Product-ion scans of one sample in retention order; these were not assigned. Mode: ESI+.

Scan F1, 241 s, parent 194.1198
```
181.0858 | 1000
125.9877 | 968
150.0155 | 956
132.0052 | 929
169.0880 | 801
143.9981 | 785
177.0077 | 735
183.1497 | 523
157.0869 | 512
158.0045 | 484
122.0207 | 458
141.9587 | 443
194.1189 | 429
183.1011 | 389
185.1189 | 382
162.0083 | 379
181.1254 | 372
191.1045 | 358
```

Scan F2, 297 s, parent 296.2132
```
296.2137 | 1000
252.1529 | 322
147.0940 | 195
175.1241 | 190
150.1258 | 92
157.0185 | 86
266.1726 | 61
237.1065 | 53
267.1714 | 52
176.1284 | 51
158.9298 | 47
253.1532 | 47
159.0133 | 39
175.0303 | 39
```

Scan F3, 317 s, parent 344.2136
```
344.2132 | 1000
328.1814 | 133
329.1900 | 105
237.1419 | 47
330.1927 | 40
109.0669 | 22
131.0043 | 21
179.1071 | 19
97.0670 | 18
222.1155 | 17
139.0077 | 17
207.1014 | 17
105.0354 | 14
169.0874 | 14
140.9987 | 14
81.0718 | 13
```

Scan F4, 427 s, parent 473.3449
```
473.3461 | 1000
209.0813 | 123
119.0885 | 77
123.0797 | 63
175.0368 | 59
197.0773 | 57
195.1037 | 50
```

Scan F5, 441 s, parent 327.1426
```
186.2233 | 1000
237.1115 | 160
193.0824 | 157
209.0783 | 157
133.1058 | 153
187.2255 | 153
95.0202 | 135
137.0594 | 135
179.0671 | 135
```

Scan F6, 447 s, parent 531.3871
```
531.3896 | 1000
209.0789 | 36
267.1195 | 27
277.1813 | 21
211.0948 | 21
285.1329 | 21
349.1862 | 18
113.0627 | 17
201.0507 | 17
127.0744 | 16
197.0825 | 16
```

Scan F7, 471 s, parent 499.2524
```
237.1103 | 1000
235.1307 | 714
255.1223 | 571
123.0447 | 518
177.0918 | 514
197.0819 | 514
181.0863 | 461
123.0829 | 443
269.1280 | 439
251.1232 | 436
137.0588 | 425
295.1602 | 418
179.0704 | 411
311.1461 | 382
309.1703 | 368
195.0978 | 354
293.1385 | 350
209.0842 | 346
211.0924 | 343
293.1714 | 343
191.0263 | 336
369.1888 | 303
267.1234 | 293
279.1568 | 286
497.2709 | 282
151.0759 | 279
271.1209 | 275
325.1568 | 275
307.1518 | 271
```

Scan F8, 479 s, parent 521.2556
```
521.2554 | 1000
462.2421 | 83
493.2601 | 80
123.0435 | 51
494.2684 | 45
293.1390 | 36
181.0836 | 35
237.1081 | 33
519.2852 | 30
137.0542 | 27
163.0749 | 27
149.0966 | 26
179.0704 | 25
193.0829 | 25
153.0497 | 25
124.0488 | 24
125.0618 | 24
123.0819 | 24
211.1013 | 23
279.1212 | 23
311.1480 | 22
```

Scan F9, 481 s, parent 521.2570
```
521.2592 | 1000
519.2579 | 145
123.0425 | 103
462.2416 | 79
237.1078 | 75
221.1119 | 67
493.2697 | 64
293.1341 | 63
181.0878 | 60
193.0898 | 57
209.0791 | 48
463.2478 | 44
137.0962 | 44
271.1144 | 44
```

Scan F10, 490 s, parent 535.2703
```
535.2719 | 1000
463.2848 | 25
476.2628 | 17
520.2456 | 17
197.0757 | 14
237.1112 | 13
163.0724 | 13
295.1558 | 12
181.0836 | 12
137.0613 | 11
462.2486 | 11
507.2814 | 11
193.0887 | 10
209.0813 | 10
508.2748 | 10
165.0554 | 9
533.3306 | 9
447.2222 | 9
477.2586 | 8
269.1362 | 8
211.0938 | 8
506.2239 | 8
```

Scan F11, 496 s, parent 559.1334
```
559.1329 | 1000
181.0874 | 97
209.0779 | 75
123.0417 | 55
137.0573 | 53
557.2938 | 51
237.1078 | 48
557.3696 | 46
197.0777 | 45
311.1426 | 41
309.1671 | 40
195.1018 | 37
357.0661 | 36
251.1307 | 33
179.0742 | 31
165.0956 | 28
427.2281 | 28
225.0719 | 27
```

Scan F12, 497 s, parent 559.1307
```
559.1323 | 1000
195.1029 | 160
123.0440 | 152
237.1091 | 109
255.1248 | 109
181.0829 | 91
253.1049 | 89
197.0814 | 78
239.1261 | 71
111.0822 | 63
211.0962 | 62
235.1266 | 59
251.1217 | 59
153.0520 | 59
179.1064 | 58
193.0837 | 58
223.0951 | 55
138.0636 | 55
354.1830 | 51
367.1992 | 51
279.1242 | 50
121.0633 | 48
557.2520 | 48
180.0742 | 47
357.0758 | 46
301.0672 | 45
123.0823 | 45
252.1285 | 45
281.1381 | 45
```

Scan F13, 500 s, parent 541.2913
```
538.2880 | 1000
539.2911 | 299
237.1084 | 192
123.0437 | 183
251.1273 | 110
137.0572 | 110
197.0817 | 100
181.0874 | 100
253.1031 | 94
195.0994 | 90
209.0793 | 82
179.0719 | 78
510.2808 | 77
295.1548 | 58
409.2264 | 57
223.0956 | 56
309.1369 | 56
367.1729 | 55
311.1472 | 55
132.9895 | 52
138.0633 | 52
281.1356 | 48
436.2270 | 46
541.2971 | 44
537.2891 | 44
349.1609 | 43
237.1444 | 43
265.1104 | 43
239.1253 | 42
267.1179 | 42
307.1631 | 42
335.1853 | 42
295.1163 | 41
```

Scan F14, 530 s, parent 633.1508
```
633.1490 | 1000
329.1556 | 113
123.0422 | 91
137.0601 | 89
197.0789 | 79
239.1274 | 75
193.0896 | 55
195.1041 | 54
369.1974 | 52
184.8912 | 50
123.0812 | 49
209.0814 | 49
223.0992 | 48
295.1561 | 44
238.1130 | 42
283.1132 | 40
121.0623 | 37
367.1695 | 37
499.2394 | 36
237.1103 | 34
183.0622 | 34
631.3314 | 34
269.1343 | 33
271.1162 | 33
327.1459 | 33
631.2894 | 33
181.0833 | 32
223.0633 | 32
191.0315 | 30
196.1030 | 30
301.0683 | 30
307.1595 | 30
360.0248 | 30
294.8679 | 29
631.4671 | 28
179.1068 | 28
```

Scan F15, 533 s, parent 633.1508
```
633.1508 | 1000
123.0426 | 162
195.0999 | 109
329.1598 | 101
181.0811 | 94
237.1115 | 93
313.1620 | 84
223.0634 | 78
311.1516 | 76
369.1903 | 76
209.0773 | 68
179.1052 | 60
253.1026 | 56
255.1222 | 56
193.0834 | 53
183.0600 | 51
163.0765 | 51
345.1527 | 51
353.1986 | 48
235.1367 | 47
313.1233 | 45
309.1677 | 44
631.3156 | 44
197.0811 | 44
158.9620 | 43
239.1004 | 42
295.1478 | 42
343.1559 | 40
211.0947 | 39
```

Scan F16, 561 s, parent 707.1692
```
707.1680 | 1000
123.0432 | 74
705.3818 | 56
211.0926 | 45
137.0596 | 44
237.1078 | 39
329.1548 | 38
181.0847 | 35
177.0905 | 32
193.0838 | 31
209.0801 | 30
385.1920 | 30
369.1870 | 29
295.1448 | 28
179.0751 | 27
283.1161 | 27
293.1350 | 27
223.0954 | 25
311.1505 | 25
197.0747 | 24
341.1559 | 23
705.3287 | 22
357.0719 | 21
121.0643 | 21
281.0524 | 20
343.1724 | 20
345.1540 | 18
355.0685 | 18
263.1625 | 18
158.9663 | 16
255.1182 | 15
184.8826 | 15
309.1693 | 15
328.1504 | 15
357.1640 | 15
399.1976 | 15
```

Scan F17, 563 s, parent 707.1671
```
707.1686 | 1000
123.0419 | 184
223.0975 | 137
705.3826 | 127
181.0852 | 126
137.0585 | 124
197.0805 | 107
255.1202 | 102
179.0682 | 101
237.1106 | 101
239.0916 | 97
329.1599 | 97
211.0966 | 94
269.1397 | 81
387.2132 | 76
363.1776 | 69
385.1855 | 67
313.1645 | 60
209.0813 | 58
421.2313 | 58
253.1050 | 57
251.1356 | 55
152.0792 | 55
158.9645 | 55
179.1068 | 55
369.2314 | 52
381.1891 | 50
323.1482 | 49
383.1728 | 48
395.2083 | 47
405.2199 | 47
345.1561 | 47
309.1661 | 46
155.0701 | 45
139.0774 | 44
235.1293 | 44
```

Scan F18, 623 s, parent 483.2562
```
237.1104 | 1000
123.0432 | 873
295.1513 | 620
181.0850 | 564
353.1934 | 434
223.0957 | 417
195.1003 | 416
137.0588 | 409
235.1307 | 406
193.0848 | 406
179.0692 | 321
481.2442 | 319
197.0774 | 287
483.2619 | 285
209.0792 | 264
177.0919 | 262
351.1755 | 246
293.1379 | 236
165.0545 | 214
124.0458 | 211
179.1053 | 209
209.1163 | 206
279.1222 | 205
251.1308 | 200
293.1716 | 198
249.1086 | 193
255.1195 | 191
238.1163 | 188
163.0742 | 168
291.1582 | 161
253.1075 | 160
297.1320 | 151
283.1172 | 145
183.0646 | 145
239.0915 | 145
267.1196 | 143
```

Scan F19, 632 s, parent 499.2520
```
237.1104 | 1000
123.0418 | 905
181.0835 | 747
195.1006 | 615
295.1535 | 546
179.0685 | 448
251.1276 | 427
223.0951 | 409
197.0807 | 406
235.1306 | 396
209.0803 | 384
137.0579 | 352
179.1078 | 344
158.9644 | 300
255.1217 | 284
193.0844 | 283
369.1872 | 269
497.2703 | 263
309.1704 | 248
90.9781 | 189
121.0644 | 187
293.1358 | 183
238.1157 | 171
267.1245 | 161
163.0758 | 160
177.0913 | 160
251.0883 | 156
253.1059 | 143
279.1229 | 141
165.0544 | 140
499.2498 | 139
307.1505 | 139
183.0651 | 136
325.1616 | 135
164.0825 | 134
367.1792 | 133
```

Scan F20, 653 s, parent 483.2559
```
237.1119 | 1000
123.0432 | 663
181.0851 | 476
295.1527 | 431
179.0694 | 378
193.0866 | 376
481.2422 | 319
209.0797 | 317
483.2546 | 317
195.1011 | 311
251.1268 | 302
223.0963 | 292
353.1951 | 277
351.1779 | 269
137.0579 | 245
293.1387 | 231
177.0913 | 223
235.1312 | 190
255.1228 | 166
238.1144 | 157
209.1159 | 157
267.1227 | 155
239.0876 | 152
277.1452 | 152
197.0790 | 147
179.1056 | 145
121.0636 | 131
293.1710 | 131
239.1262 | 128
311.1475 | 127
183.0634 | 125
309.1321 | 122
281.1360 | 116
205.0857 | 116
196.1036 | 111
221.1172 | 109
```

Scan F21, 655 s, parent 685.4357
```
685.4354 | 1000
237.1124 | 51
195.1000 | 46
123.0419 | 43
311.1495 | 40
197.0788 | 37
255.1185 | 36
137.0579 | 34
329.1582 | 33
295.1522 | 33
369.1886 | 33
226.9539 | 30
193.0854 | 29
323.1528 | 28
381.1875 | 26
385.1825 | 25
181.0839 | 25
325.1622 | 25
223.0929 | 24
683.3588 | 23
313.1599 | 22
235.1320 | 20
209.0789 | 20
683.4423 | 20
175.0368 | 19
183.0618 | 19
253.1086 | 18
251.1255 | 18
279.1610 | 17
281.1354 | 16
367.1731 | 16
253.1425 | 16
216.9238 | 15
269.1397 | 15
267.1237 | 14
383.2046 | 14
```

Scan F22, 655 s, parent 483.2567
```
237.1104 | 1000
123.0431 | 860
181.0841 | 711
195.1013 | 556
137.0583 | 550
295.1551 | 544
483.2529 | 398
223.0951 | 364
193.0866 | 359
293.1366 | 330
209.0804 | 326
353.1939 | 325
179.0683 | 315
177.0897 | 305
481.2708 | 299
351.1771 | 284
179.1059 | 267
311.1516 | 258
221.1136 | 243
209.1172 | 228
251.1295 | 216
235.1322 | 209
277.1414 | 203
296.1543 | 190
121.0632 | 179
239.1305 | 155
253.1461 | 150
163.0759 | 146
293.1760 | 145
309.1679 | 144
197.0799 | 143
182.0898 | 140
132.9895 | 139
183.0654 | 138
255.1222 | 130
297.1313 | 128
```

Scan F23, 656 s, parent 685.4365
```
685.4369 | 1000
123.0431 | 51
237.1099 | 39
137.0591 | 27
311.1476 | 26
255.1220 | 24
181.0831 | 23
195.0999 | 21
329.1555 | 21
369.1893 | 20
295.1521 | 20
235.1319 | 19
385.1847 | 19
197.0809 | 19
209.0796 | 19
226.9531 | 19
193.0868 | 16
211.0947 | 16
253.1073 | 15
323.1502 | 14
165.0530 | 14
683.4374 | 13
216.9202 | 13
267.1245 | 13
381.1872 | 12
132.9872 | 11
367.1729 | 11
239.0910 | 11
151.0741 | 10
327.1420 | 10
341.1595 | 10
343.1781 | 10
397.1841 | 10
158.9698 | 10
183.0641 | 10
177.0917 | 10
```

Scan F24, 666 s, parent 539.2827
```
237.1113 | 1000
123.0428 | 940
181.0856 | 828
295.1514 | 629
179.0700 | 463
251.1273 | 454
193.0848 | 444
351.1787 | 411
195.0997 | 406
539.2830 | 374
137.0587 | 351
282.2812 | 322
209.0789 | 322
223.0974 | 306
235.1316 | 294
163.0756 | 281
177.0886 | 280
197.0796 | 278
293.1375 | 268
309.1692 | 267
200.9533 | 240
409.2207 | 238
537.2964 | 238
277.1407 | 221
253.1407 | 217
353.1913 | 212
365.1966 | 207
211.0967 | 203
267.1233 | 198
307.1509 | 190
311.1501 | 180
537.2588 | 175
293.1713 | 170
425.2214 | 166
269.1380 | 162
182.0901 | 159
```

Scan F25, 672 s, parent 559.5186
```
559.5182 | 1000
123.0428 | 117
237.1109 | 95
195.0995 | 74
181.0855 | 57
295.1555 | 56
557.2941 | 47
197.0803 | 46
158.9657 | 44
226.9521 | 40
309.1688 | 33
255.1228 | 32
251.1260 | 31
221.1162 | 31
211.0939 | 30
235.1308 | 30
179.1050 | 30
209.0788 | 30
137.0576 | 29
311.1459 | 28
281.1342 | 27
193.0835 | 25
369.1887 | 25
293.1733 | 25
177.0925 | 22
293.1394 | 21
90.9781 | 20
179.0693 | 20
351.2107 | 19
329.1585 | 18
313.1602 | 18
223.0971 | 18
216.9240 | 17
132.9871 | 17
183.0658 | 16
271.1155 | 16
```

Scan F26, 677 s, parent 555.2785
```
237.1105 | 1000
295.1532 | 929
123.0427 | 811
181.0839 | 599
137.0589 | 527
195.1002 | 513
251.1266 | 495
223.0977 | 423
226.9506 | 402
177.0898 | 395
197.0796 | 393
209.0805 | 380
255.1178 | 358
311.1465 | 346
553.2946 | 336
183.0617 | 323
193.0871 | 315
325.1609 | 303
351.1740 | 262
267.1226 | 261
163.0742 | 255
309.1700 | 251
179.0674 | 247
369.1876 | 247
307.1526 | 246
309.1339 | 243
216.9229 | 240
253.1037 | 228
158.9628 | 226
555.2798 | 219
293.1365 | 213
427.2308 | 211
367.1728 | 211
165.0535 | 202
253.1416 | 197
323.1447 | 197
```

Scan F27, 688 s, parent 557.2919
```
181.0850 | 1000
123.0424 | 857
295.1525 | 765
195.1010 | 734
237.1118 | 704
197.0814 | 539
557.2970 | 441
251.1288 | 431
555.2863 | 417
223.0932 | 416
311.1457 | 408
193.0845 | 383
137.0580 | 375
158.9642 | 373
179.0696 | 373
267.1219 | 365
255.1219 | 354
283.1172 | 333
235.1344 | 325
313.1641 | 313
209.0801 | 304
139.0744 | 281
427.2302 | 273
293.1378 | 268
253.1396 | 263
351.1799 | 247
216.9224 | 244
293.1705 | 233
269.1341 | 231
253.1070 | 229
325.1639 | 222
226.9556 | 221
281.1395 | 217
369.1928 | 207
353.1964 | 197
183.0652 | 195
```

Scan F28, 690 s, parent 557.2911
```
237.1110 | 1000
181.0852 | 748
123.0436 | 701
295.1532 | 464
197.0792 | 405
557.2916 | 385
193.0847 | 364
137.0587 | 361
195.1012 | 358
255.1214 | 308
555.2750 | 302
226.9543 | 243
311.1500 | 240
179.0705 | 236
555.3158 | 230
251.1292 | 225
367.2102 | 223
179.1052 | 222
158.9639 | 214
369.1870 | 211
211.0958 | 209
269.1365 | 198
279.1228 | 191
239.1289 | 180
253.1091 | 179
177.0903 | 179
223.0964 | 177
163.0735 | 177
425.2143 | 177
235.1304 | 165
267.1195 | 158
351.1803 | 158
283.1191 | 156
293.1353 | 152
313.1683 | 147
253.1453 | 146
```

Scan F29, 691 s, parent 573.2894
```
123.0437 | 1000
237.1118 | 576
195.0996 | 546
181.0843 | 522
329.1571 | 516
197.0799 | 490
295.1512 | 390
255.1210 | 311
209.0799 | 308
269.1374 | 308
179.0695 | 303
177.0897 | 295
571.3019 | 295
311.1454 | 261
223.0964 | 244
193.0847 | 238
369.1881 | 219
251.1270 | 209
383.1979 | 208
253.1426 | 205
313.1619 | 204
253.1058 | 201
327.1419 | 196
137.0590 | 195
267.1226 | 190
235.1290 | 188
198.0847 | 182
124.0514 | 181
325.1629 | 181
239.0927 | 174
239.1248 | 157
211.0951 | 146
271.1148 | 134
132.9874 | 132
221.1151 | 131
121.0636 | 130
```

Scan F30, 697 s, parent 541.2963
```
123.0420 | 1000
237.1108 | 987
195.1008 | 871
295.1519 | 867
137.0589 | 552
181.0830 | 528
223.0961 | 503
251.1269 | 470
539.2833 | 410
179.0669 | 397
541.3029 | 378
351.1801 | 324
197.0799 | 288
353.1951 | 285
235.1327 | 281
209.0815 | 261
409.2200 | 257
193.0831 | 238
238.1141 | 234
283.1178 | 214
205.0473 | 214
311.1441 | 208
307.1520 | 201
183.0637 | 198
239.1223 | 192
293.1376 | 189
221.1142 | 184
179.1062 | 181
255.1243 | 178
335.1850 | 169
279.1576 | 167
279.1210 | 165
309.1710 | 161
163.0735 | 143
296.1497 | 143
411.2337 | 142
```

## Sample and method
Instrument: maXis
Study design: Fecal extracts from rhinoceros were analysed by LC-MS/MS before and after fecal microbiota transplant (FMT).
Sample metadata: method: maXis C18 UHPLC positive; run type: blank
Title: SD Zoo - Rhino FMT - Maxis
Repository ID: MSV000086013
